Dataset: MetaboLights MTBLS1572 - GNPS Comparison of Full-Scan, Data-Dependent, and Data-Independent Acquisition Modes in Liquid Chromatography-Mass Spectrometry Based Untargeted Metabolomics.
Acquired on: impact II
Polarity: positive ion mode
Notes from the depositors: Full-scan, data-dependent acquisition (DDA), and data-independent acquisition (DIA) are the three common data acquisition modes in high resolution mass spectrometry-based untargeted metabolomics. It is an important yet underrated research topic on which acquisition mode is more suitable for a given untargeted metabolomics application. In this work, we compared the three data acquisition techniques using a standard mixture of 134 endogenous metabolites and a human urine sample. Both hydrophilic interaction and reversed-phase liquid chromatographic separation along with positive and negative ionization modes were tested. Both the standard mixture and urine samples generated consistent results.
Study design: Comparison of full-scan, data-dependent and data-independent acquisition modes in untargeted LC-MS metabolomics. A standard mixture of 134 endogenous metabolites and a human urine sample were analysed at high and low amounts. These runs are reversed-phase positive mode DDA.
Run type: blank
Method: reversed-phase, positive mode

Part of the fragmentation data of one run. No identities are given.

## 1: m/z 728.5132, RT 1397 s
81.0702=4
95.0856=7
134.9821=8
169.0270=5
597.4885=41
598.4926=18
599.5032=58
600.5076=24
601.5150=6
685.4364=100
686.4395=57
687.4432=15

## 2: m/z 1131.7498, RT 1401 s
469.3286=54
470.3327=16
663.4530=12
664.4565=18
665.4599=9
681.4839=5
685.4352=100
686.4390=46
687.4423=9

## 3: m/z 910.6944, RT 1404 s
141.1642=12
149.0237=43
167.0342=22
307.1909=4
447.3472=36
448.3507=11
469.3295=100
470.3332=6

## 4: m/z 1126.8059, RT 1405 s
469.3287=23
470.3297=5
607.3916=6
663.4536=100
664.4576=47
665.4630=10
680.4798=32
681.4836=16
685.4356=55
686.4385=12

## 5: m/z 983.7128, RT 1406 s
469.3275=10
537.3944=100
538.3993=29
539.3967=9

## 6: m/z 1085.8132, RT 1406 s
469.3295=51
470.3326=15
639.4963=100
640.4989=42
641.5044=10

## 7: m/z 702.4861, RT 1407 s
57.0701=5
71.0859=4
81.0698=7
95.0857=7
121.1016=5
135.1174=4
169.0259=8
239.2372=5
313.2746=5
573.4884=100
574.4908=41
575.5033=51
576.5074=16
639.4938=5

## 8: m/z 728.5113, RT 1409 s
67.0541=4
81.0704=5
95.0857=12
107.0854=5
109.1011=8
121.1016=6
123.1169=7
134.9816=12
135.1167=4
169.0264=7
263.2368=6
597.4877=65
598.4918=32
599.5038=100
600.5071=39
601.5128=11
619.4686=6
685.4364=41
686.4385=20
687.4384=6

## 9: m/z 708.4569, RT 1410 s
46.0649=31
95.0855=8
134.9819=52
495.2654=52
496.2705=15
551.3292=100
552.3319=34
573.4852=8
576.5083=13
577.5089=8
595.4708=11
597.4897=28
598.4894=10
599.5048=27
607.3918=70
608.3947=28
639.4968=47
640.4968=24
663.4542=95
664.4579=50
665.4659=11
708.4670=31

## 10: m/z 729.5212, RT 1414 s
67.0545=4
81.0695=6
93.0699=4
95.0857=10
109.1011=5
123.1168=4
134.9817=18
169.0261=6
263.2375=5
337.2735=4
597.4893=23
598.4905=28
599.5031=100
600.5064=38
601.5110=13
619.4699=6
685.4343=7
686.4371=9

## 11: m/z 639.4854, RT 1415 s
337.2731=100

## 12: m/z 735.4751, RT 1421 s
81.0698=5
95.0854=5
134.9821=66
453.2351=4
599.5030=20
600.5035=9
621.4860=26
622.4855=12
623.4938=5
732.4613=13
733.4758=100

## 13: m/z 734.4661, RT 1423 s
81.0695=11
93.0696=6
95.0851=9
134.9818=100
453.2386=7
597.4885=6
598.4893=6
599.5034=22
600.5015=11
601.5175=5
602.5149=6
619.4683=12
620.4675=12
621.4840=28
622.4861=16
623.5002=6
731.4597=41
732.4628=59

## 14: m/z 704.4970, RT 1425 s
57.0699=4
71.0861=5
81.0696=6
83.0858=5
95.0854=9
109.1014=7
121.1013=4
134.9821=16
169.0261=8
239.2357=4
573.4887=100
574.4889=43
575.5016=60
576.5063=22
577.5062=4
595.4706=7
639.4944=6
663.4537=5

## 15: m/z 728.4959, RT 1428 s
81.0697=10
95.0857=11
109.1015=6
121.1014=6
123.1172=6
134.9819=12
135.1164=5
169.0262=8
263.2372=7
337.2730=6
597.4883=66
598.4924=25
599.5022=100
600.5067=40
601.5112=11
619.4701=6
685.4333=4

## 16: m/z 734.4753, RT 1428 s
81.0698=5
95.0861=8
123.1168=5
134.9819=100
263.2347=5
453.2379=7
598.4939=7
599.5023=21
600.5060=12
602.5154=5
619.4662=5
620.4755=12
621.4835=36
622.4872=12
623.4942=5
731.4630=28
732.4640=40
734.4808=71

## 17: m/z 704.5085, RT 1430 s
57.0694=5
67.0543=4
81.0703=7
85.1014=5
93.0709=5
95.0860=8
109.1023=6
121.1016=5
134.9822=20
169.0260=5
239.2362=5
573.4879=100
574.4932=36
575.5027=56
576.5069=20
595.4697=9

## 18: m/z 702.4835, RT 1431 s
71.0854=5
81.0702=5
93.0699=4
95.0859=8
109.1012=6
169.0264=6
313.2737=5
573.4873=100
574.4921=35
575.5015=48
576.5070=14

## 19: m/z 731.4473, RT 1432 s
67.0544=9
81.0699=10
93.0699=5
95.0854=17
107.0854=6
109.1015=8
123.1165=9
134.9821=79
263.2363=7
337.2702=5
453.2373=6
597.4877=10
598.4889=5
599.5020=100
600.5079=92
601.5123=28
602.5178=7
619.4681=17
620.4704=6
621.4834=22
622.4912=9
729.4408=32

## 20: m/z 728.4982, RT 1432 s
67.0544=5
81.0696=10
95.0857=10
109.1017=5
121.1012=6
123.1173=5
134.9821=14
169.0261=6
263.2358=6
337.2741=5
597.4876=60
598.4914=28
599.5023=100
600.5072=43
601.5129=10
619.4681=5

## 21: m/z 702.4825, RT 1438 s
71.0855=4
81.0693=5
85.1017=4
95.0857=7
109.1009=5
169.0267=6
239.2366=4
573.4874=100
574.4915=34
575.5024=45
576.5062=15

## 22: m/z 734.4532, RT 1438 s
67.0544=5
81.0700=6
95.0855=7
109.1009=7
134.9821=100
263.2375=5
453.2365=8
597.4905=5
598.4937=8
599.5024=24
600.5049=10
602.5183=5
619.4672=10
620.4686=9
621.4849=35
622.4847=18
731.4608=41
732.4615=48

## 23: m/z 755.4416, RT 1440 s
184.0737=74
325.2105=23
453.2410=10
475.2191=16
753.4450=100

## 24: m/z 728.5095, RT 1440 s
81.0699=7
95.0857=9
109.1008=5
121.1017=5
123.1171=5
134.9823=11
169.0262=6
263.2375=7
337.2738=5
597.4884=58
598.4910=22
599.5030=100
600.5068=35
601.5135=11
619.4694=5

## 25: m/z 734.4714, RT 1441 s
67.0541=5
81.0699=7
95.0853=6
109.1009=5
134.9822=100
453.2370=9
598.4882=6
599.5029=17
600.5088=10
602.5209=5
619.4686=8
620.4741=9
621.4835=34
622.4875=13
623.4943=7
731.4601=34
732.4659=33
734.4802=55

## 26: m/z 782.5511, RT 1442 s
184.0733=100
185.0760=5
780.5516=11

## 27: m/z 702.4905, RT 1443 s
85.1011=4
95.0857=7
109.1014=5
169.0261=7
239.2364=5
313.2733=4
573.4873=100
574.4911=40
575.5021=50
576.5045=15

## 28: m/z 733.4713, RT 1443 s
67.0539=4
81.0695=5
95.0861=5
109.1012=4
134.9822=76
263.2355=4
453.2379=6
597.4863=6
598.4919=4
599.5031=18
600.5055=8
601.5117=13
602.5181=7
619.4687=12
620.4719=6
621.4860=24
622.4910=10
623.4925=3
730.4503=4
731.4611=58
733.4773=100

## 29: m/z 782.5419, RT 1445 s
184.0732=100
185.0779=8
780.5487=11

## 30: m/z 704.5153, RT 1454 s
67.0545=5
71.0854=5
81.0700=7
85.1010=4
93.0695=7
95.0865=10
97.1009=4
109.1011=7
121.1021=5
134.9821=15
169.0261=6
239.2370=7
573.4877=100
574.4913=33
575.5014=54
576.5073=20
595.4731=6
597.4888=7

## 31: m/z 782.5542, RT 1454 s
86.0970=4
184.0734=100
780.5500=9

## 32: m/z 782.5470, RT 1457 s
184.0735=100
185.0771=5
780.5499=8

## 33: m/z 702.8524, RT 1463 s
90.9769=38
158.9646=30
226.9511=100
294.9384=4
362.9264=19
430.9139=52
498.9007=14
566.8893=15
634.8753=5

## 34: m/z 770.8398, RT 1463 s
90.9770=25
158.9644=24
226.9512=100
294.9383=6
362.9252=24
430.9135=27
498.9002=28
566.8890=21
634.8759=19
702.8642=8

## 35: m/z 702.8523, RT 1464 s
90.9768=35
158.9641=33
226.9513=100
362.9257=20
430.9129=66
431.9149=5
498.8996=17
566.8873=20
634.8742=6

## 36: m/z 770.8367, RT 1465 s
90.9769=35
158.9645=20
226.9513=100
227.9554=5
294.9390=5
362.9263=25
430.9141=28
498.9023=27
566.8895=19
634.8762=18
702.8622=7

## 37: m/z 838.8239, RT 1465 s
90.9765=29
158.9648=17
226.9512=100
227.9556=5
294.9373=14
362.9260=55
430.9136=47
498.9024=9
566.8862=25
634.8758=12
702.8622=36
770.8502=10

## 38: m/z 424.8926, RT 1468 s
90.9770=100
220.9351=21
226.9525=5
288.9229=45

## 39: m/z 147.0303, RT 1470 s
60.9865=15
62.9290=100
62.9819=7
64.9272=83
64.9778=9
78.9968=10
80.9925=16
82.9884=10
90.9892=6
92.9846=5
97.0064=6
99.0032=19
100.9995=14
106.0045=31
121.9663=43
123.9642=41
124.0147=68
131.9610=12
133.9612=10
134.0106=5
142.0257=11

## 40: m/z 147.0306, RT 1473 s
60.9865=18
62.9292=31
62.9822=13
64.9273=35
64.9778=13
78.9970=14
80.9926=26
82.9884=16
88.9925=4
90.9885=10
92.9838=6
97.0078=8
99.0034=21
100.9989=24
106.0045=35
120.9905=4
121.9662=17
123.9645=15
124.0153=100
131.9617=5
133.9603=5
142.0260=11

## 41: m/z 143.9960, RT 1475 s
56.9418=6
60.9867=17
62.9289=93
62.9820=16
64.9271=23
64.9778=14
78.9971=14
80.9929=34
82.9882=17
88.9929=7
90.9887=9
92.9841=7
97.0082=11
99.0035=25
100.9993=28
106.0047=36
121.9667=36
123.9645=11
124.0153=100
131.9615=12
134.0106=6
142.0252=9

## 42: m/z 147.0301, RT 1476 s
60.9865=8
62.9290=12
62.9823=8
64.9271=9
64.9778=7
78.9970=8
80.9926=13
82.9883=8
97.0077=4
99.0031=9
100.9992=10
106.0041=31
121.9661=9
122.0194=4
123.9642=6
124.0149=100
134.0105=5
142.0255=7

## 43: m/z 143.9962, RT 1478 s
56.9419=10
57.9346=8
60.9865=25
62.9290=63
62.9820=19
64.9269=18
64.9778=14
78.9970=22
80.9928=35
82.9882=17
90.9884=13
92.9840=8
97.0079=11
99.0031=34
100.9990=27
104.0087=9
106.0046=30
121.9663=28
122.0193=22
124.0149=100
131.9613=7
142.0257=9

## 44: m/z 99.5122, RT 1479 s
55.9347=6
56.9647=100
57.9346=19
59.9304=8
61.0074=5
70.0128=18
72.9369=7
79.0181=39
87.0041=5
88.0232=80
97.0097=5
97.0292=28

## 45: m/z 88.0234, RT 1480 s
55.9343=44
56.9645=4
57.9347=100
59.9301=4
72.9368=29
81.9370=5

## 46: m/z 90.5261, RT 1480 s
55.9341=33
57.9346=100
59.9301=47
61.9278=6
71.0290=6
72.9369=17
80.0340=8
87.0043=11
88.0047=7

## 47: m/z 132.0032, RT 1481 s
57.9347=67
59.9302=29
60.9865=8
61.9280=8
62.9292=6
67.9348=6
78.9984=20
79.9968=7
80.9931=15
88.0044=69
89.0021=32
97.0099=100
98.0074=38
99.0040=18
101.9490=6
106.0153=43
107.0131=15
115.9645=27
116.9722=30
117.9599=13
118.9677=13
126.9675=14

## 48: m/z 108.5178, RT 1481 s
55.9342=17
57.9345=100
72.9370=17
74.9975=5
77.9987=10
78.9989=14
84.0020=4
87.0041=50
88.0043=64
90.9478=9
96.0096=23
97.0096=81
99.9480=19
101.9486=5
106.0151=32

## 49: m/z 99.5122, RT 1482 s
56.9648=100
57.9347=37
59.9301=15
61.0069=7
61.9276=5
65.9653=5
70.0125=26
77.0163=4
79.0178=44
88.0231=65
97.0091=11
97.0285=25
98.0063=6

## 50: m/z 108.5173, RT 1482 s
55.9342=27
57.9347=100
59.9301=5
71.9404=5
72.9370=27
74.9976=7
77.9988=16
78.9987=18
84.0022=6
86.0066=6
87.0041=80
88.0043=64
90.9477=12
96.0095=35
97.0097=84
99.9480=31
106.0153=35

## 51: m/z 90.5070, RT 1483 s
54.9373=5
55.9343=36
57.9346=100
59.9302=45
61.9278=5
71.9408=4
72.9371=24
87.0042=16
88.0045=6

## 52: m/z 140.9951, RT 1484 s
54.9468=5
55.9343=23
55.9448=4
56.9420=100
57.9346=12
67.9349=14
72.9372=15
74.9528=5
84.9595=7
90.9476=7
97.9691=21
113.9637=12
116.9719=7
118.9425=9

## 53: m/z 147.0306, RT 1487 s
60.9865=22
62.9292=20
62.9821=22
64.9273=14
64.9779=16
78.9969=22
80.9928=35
82.9884=21
88.9927=11
90.9887=14
92.9840=8
97.0079=13
99.0036=29
100.9992=26
104.0086=9
106.0045=33
120.9903=4
121.9662=7
122.0193=21
123.9649=9
124.0152=100
142.0256=10

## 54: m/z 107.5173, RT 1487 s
55.9343=36
72.9373=33
77.9990=18
81.9376=6
86.0067=7
87.0042=100
90.9479=18
95.0121=4
96.0097=57
99.9484=42
105.0150=4

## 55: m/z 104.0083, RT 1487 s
56.9648=100
60.9574=9
64.9774=7
67.9353=7
68.0111=8
70.0126=10
77.0169=8
78.9969=11
79.0180=30
80.9928=14
86.0210=9
88.0234=77
97.0293=37
99.0034=15
100.9985=7

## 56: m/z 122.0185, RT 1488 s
53.9390=4
55.9341=53
56.9648=41
61.0074=7
70.0129=20
72.9373=33
79.0180=41
80.9927=5
81.9369=7
82.9877=4
88.0232=100
90.9477=20
97.0285=43
99.9479=43
100.9435=5
109.9437=6
117.9591=10

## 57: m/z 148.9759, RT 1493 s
60.9864=20
62.9822=16
64.9271=5
64.9780=19
72.9369=5
78.9970=21
80.9927=27
82.9885=17
88.9924=8
90.9886=9
92.9845=6
97.0080=13
99.0039=32
100.9991=31
106.0047=36
119.0103=5
124.0153=100
142.0254=10

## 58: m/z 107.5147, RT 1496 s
55.9342=37
72.9370=37
77.9985=14
81.9377=5
86.0068=8
87.0043=100
90.9477=20
95.0121=4
96.0096=58
99.9482=46
105.0151=6

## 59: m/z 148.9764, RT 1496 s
60.9865=19
62.9821=19
64.9276=5
64.9777=14
78.9973=13
80.9928=29
82.9882=18
88.9929=7
90.9886=7
92.9843=4
97.0078=11
99.0033=36
100.9990=28
106.0045=37
120.9904=6
122.0195=5
124.0152=100
125.0191=6
134.0098=6
142.0253=15

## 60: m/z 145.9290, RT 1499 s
55.9346=7
56.9425=4
60.9864=36
62.9292=8
62.9823=20
64.9779=16
78.9969=29
80.9926=36
82.9883=18
88.9928=12
90.9882=11
92.9839=8
97.0080=14
99.0033=35
100.9991=25
104.0089=14
106.0043=36
120.9901=4
122.0195=24
124.0151=100
142.0260=9
